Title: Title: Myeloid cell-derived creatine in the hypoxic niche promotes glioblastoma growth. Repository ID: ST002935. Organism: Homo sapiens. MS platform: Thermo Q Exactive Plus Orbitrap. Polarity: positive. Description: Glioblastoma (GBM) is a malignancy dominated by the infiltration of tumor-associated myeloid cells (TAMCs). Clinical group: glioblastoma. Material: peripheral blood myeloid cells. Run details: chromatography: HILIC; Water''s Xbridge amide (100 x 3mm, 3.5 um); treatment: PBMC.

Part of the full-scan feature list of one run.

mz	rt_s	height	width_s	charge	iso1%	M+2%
378.6748	11	1.0e4	21	-	-	-
263.8227	13	1.1e4	10	-	-	-
174.1318	13	8.5e3	12	-	-	-
360.9581	17	1.5e4	29	-	-	-
83.0690	19	3.2e4	35	-	-	-
83.0519	21	4.2e4	18	-	-	-
82.0523	21	1.8e4	27	-	-	-
200.1644	21	1.5e4	23	-	-	-
96.0571	21	1.5e4	12	-	-	-
182.0924	21	1.5e4	86	-	-	-
405.2097	22	1.3e4	10	-	-	-
322.7138	22	1.1e4	14	-	-	-
305.1568	24	1.8e4	49	-	-	-
172.1332	24	1.3e4	16	-	-	-
203.1836	24	1.2e4	20	-	-	-
84.0573	26	1.3e5	41	-	-	-
146.0270	26	1.4e4	25	-	-	-
195.1128	26	1.4e4	14	-	-	-
61.0480	26	1.1e4	35	-	-	-
85.0759	28	1.1e4	31	-	-	-
165.1134	28	1.1e4	23	-	-	-
400.3053	28	1.1e4	15	-	-	-
112.0756	28	7.3e3	14	-	-	-
160.0967	30	1.3e4	40	-	-	-
94.0651	30	1.1e4	31	-	-	-
152.0220	30	1.1e4	37	-	-	-
216.9395	30	1.1e4	12	-	-	-
145.0971	32	4.7e4	42	-	-	-
138.0661	32	1.8e4	130	-	-	-
287.2519	32	1.5e4	10	-	-	-
91.0291	32	1.3e4	29	-	-	-
298.7256	32	1.1e4	10	-	-	-
96.0571	32	1.1e4	8	-	-	-
106.0524	34	2.7e4	19	-	-	-
394.6483	34	1.4e4	35	-	-	-
214.8359	34	1.4e4	31	-	-	-
224.0879	34	1.3e4	25	-	-	-
83.0489	34	9.8e3	25	-	-	-
83.0805	36	3.0e4	29	-	-	-
120.0808	36	1.7e4	67	-	-	-
112.1120	36	1.3e4	18	-	-	-
81.0643	36	1.3e4	32	-	-	-
166.0545	36	1.3e4	21	-	-	-
131.0895	36	1.1e4	19	-	-	-
146.9803	36	1.0e4	23	-	-	-
163.0863	36	9.9e3	17	-	-	-
190.8228	36	9.5e3	15	-	-	-
112.0868	36	9.1e3	16	-	-	-
83.0561	38	3.7e4	19	-	-	-
263.8226	38	2.0e4	23	-	-	-
543.0749	38	1.3e4	25	-	-	-
174.1125	38	1.1e4	33	-	-	-
181.0325	40	2.1e4	44	-	-	-
215.8447	40	1.2e4	25	-	-	-
138.0550	40	1.2e4	57	-	-	-
160.1160	40	1.2e4	21	-	-	-
210.8726	40	1.2e4	8	-	-	-
435.3153	40	9.9e3	25	-	-	-
249.1343	40	8.8e3	11	-	-	-
77.0709	42	4.0e4	34	-	-	-
83.0401	42	2.7e4	36	-	-	-
79.9922	42	2.5e4	11	-	-	-
83.0812	42	2.2e4	15	-	-	-
319.9816	42	1.5e4	46	-	-	-
132.0849	42	1.2e4	17	-	-	-
194.1288	44	1.5e4	48	-	-	-
262.9806	44	1.5e4	15	-	-	-
153.0658	44	1.4e4	17	-	-	-
147.0221	44	1.2e4	15	-	-	-
509.2862	44	1.1e4	11	-	-	-
102.1277	44	7.7e3	23	-	-	-
318.7191	45	1.9e4	136	-	-	-
347.7353	45	1.6e4	39	-	-	-
444.3315	45	1.6e4	25	-	-	-
334.6929	45	1.4e4	42	-	-	-
139.9454	45	1.0e4	9	-	-	-
265.8196	47	1.8e4	38	-	-	-
98.0600	47	1.2e4	13	-	-	-
387.1797	47	1.1e4	19	-	-	-
230.1750	47	1.0e4	23	-	-	-
126.0743	47	9.9e3	23	-	-	-
116.8908	49	3.5e4	26	-	-	-
181.0971	49	2.1e4	107	-	-	-
240.1441	49	1.3e4	42	-	-	-
156.0767	49	1.3e4	40	-	-	-
289.7766	49	1.1e4	13	-	-	-
122.5470	51	2.0e4	51	-	-	-
115.0947	51	1.4e4	9	-	-	-
194.8987	51	1.0e4	13	-	-	-
83.0877	53	1.6e4	25	-	-	-
322.7136	53	1.5e4	31	-	-	-
143.1179	53	1.2e4	17	-	-	-
139.1230	53	1.2e4	46	-	-	-
82.0523	53	1.2e4	32	-	-	-
520.3328	53	1.1e4	13	-	-	-
141.9128	53	1.1e4	32	-	-	-
82.9912	53	9.4e3	15	-	-	-
84.0573	55	1.3e5	30	-	-	-
89.0709	55	2.3e4	36	-	-	-
396.6461	55	1.2e4	11	-	-	-
106.0525	57	2.7e4	27	-	-	-
543.0744	57	1.7e4	21	-	-	-
239.9769	57	1.5e4	23	-	-	-
230.1862	57	1.2e4	21	-	-	-
196.9613	57	1.2e4	13	-	-	-
108.0681	59	4.3e5	21	-	-	-
100.0756	59	6.3e4	103	-	-	-
405.2098	59	1.9e4	21	-	-	-
448.3497	59	1.7e4	120	-	-	-
371.0919	59	1.3e4	51	-	-	-
156.1018	59	1.3e4	13	-	-	-
433.2406	59	1.0e4	11	-	-	-
180.1129	59	8.7e3	27	-	-	-
67.0418	61	3.2e5	71	-	-	-
96.0573	61	1.7e4	29	-	-	-
156.8773	61	1.5e4	11	-	-	-
345.7379	61	1.2e4	11	-	-	-
75.0998	61	1.2e4	13	-	-	-
209.9872	63	1.8e4	55	-	-	-
465.2613	63	1.7e4	15	-	-	-
160.9014	63	1.4e4	25	-	-	-
541.2618	63	1.2e4	52	-	-	-
98.9748	63	1.1e4	11	-	-	-
147.0763	64	1.4e4	84	-	-	-
130.0498	64	1.0e4	15	-	-	-
172.1331	66	1.7e4	23	-	-	-
247.2097	66	1.4e4	34	-	-	-
115.0501	66	1.2e4	15	-	-	-
133.0759	66	9.8e3	9	-	-	-
83.0692	68	2.3e4	13	-	-	-
200.1645	68	1.7e4	27	-	-	-
203.1836	68	1.0e4	21	-	-	-
71.0685	68	8.5e3	24	-	-	-
170.1175	70	1.8e4	67	-	-	-
137.1073	70	1.7e4	29	-	-	-
190.8229	70	9.7e3	19	-	-	-
337.1425	72	1.8e4	71	-	-	-
121.9695	72	1.6e4	34	-	-	-
444.3315	72	1.6e4	25	-	-	-
98.0600	74	1.1e4	46	-	-	-
81.9878	76	3.2e5	26	-	-	-
116.1070	76	4.4e4	65	-	-	-
65.0193	78	3.5e4	12	-	-	-
106.0521	78	2.5e4	12	-	-	-
182.0254	78	1.9e4	122	-	-	-
339.0172	78	1.6e4	61	-	-	-
219.9465	78	1.2e4	7	-	-	-
108.0681	79	4.0e5	32	-	-	-
67.0418	79	3.3e5	53	-	-	-
77.0709	79	3.8e4	49	-	-	-
351.0012	79	2.5e4	42	-	-	-
248.7815	79	2.4e4	21	-	-	-
338.6875	79	1.7e4	40	-	-	-
97.0396	79	1.7e4	109	-	-	-
180.9872	79	1.4e4	31	-	-	-
266.1515	79	1.3e4	23	-	-	-
156.1018	79	1.2e4	48	-	-	-
240.0277	79	1.1e4	27	-	-	-
112.8957	81	3.6e5	26	-	-	-
287.2519	81	1.5e4	103	-	-	-
304.7426	81	1.4e4	19	-	-	-
356.6838	81	1.1e4	75	-	-	-
270.8851	83	1.3e4	27	-	-	-
207.0787	83	1.3e4	69	-	-	-
165.1134	83	1.2e4	19	-	-	-
249.8457	83	1.2e4	19	-	-	-
83.0573	86	7.1e4	8	-	-	-
194.8987	86	1.5e4	27	-	-	-
380.6720	86	1.4e4	61	-	-	-
65.0262	86	9.8e3	23	-	-	-
173.0921	88	1.9e4	61	-	-	-
96.0443	88	1.5e4	21	-	-	-
186.1123	88	1.3e4	13	-	-	-
160.0968	88	1.2e4	57	-	-	-
81.0523	88	1.2e4	53	-	-	-
81.0369	88	1.2e4	21	-	-	-
378.6747	89	2.2e4	64	-	-	-
454.6049	89	1.4e4	13	-	-	-
81.0250	89	1.2e4	50	-	-	-
163.9909	89	8.2e3	13	-	-	-
74.0964	91	1.7e5	85	-	-	-
60.0576	91	1.8e4	15	-	-	-
468.5808	91	1.0e4	38	-	-	-
140.0015	93	9.3e4	101	-	-	-
89.0703	93	2.5e4	32	-	-	-
240.1441	93	1.7e4	40	-	-	-
137.1073	93	1.5e4	74	-	-	-
196.9612	93	1.4e4	28	-	-	-
126.0743	93	1.1e4	19	-	-	-
179.1179	93	8.6e3	15	-	-	-
452.6072	95	1.6e4	29	-	-	-
210.8726	95	1.0e4	15	-	-	-
112.8956	97	3.1e5	10	-	-	-
106.0524	97	2.7e4	15	-	-	-
398.2407	97	1.7e4	46	-	-	-
347.7352	97	1.2e4	31	-	-	-
223.0527	97	1.2e4	13	-	-	-
543.0753	97	1.2e4	19	-	-	-
225.0294	97	1.2e4	38	-	-	-
184.0454	97	1.1e4	21	-	-	-
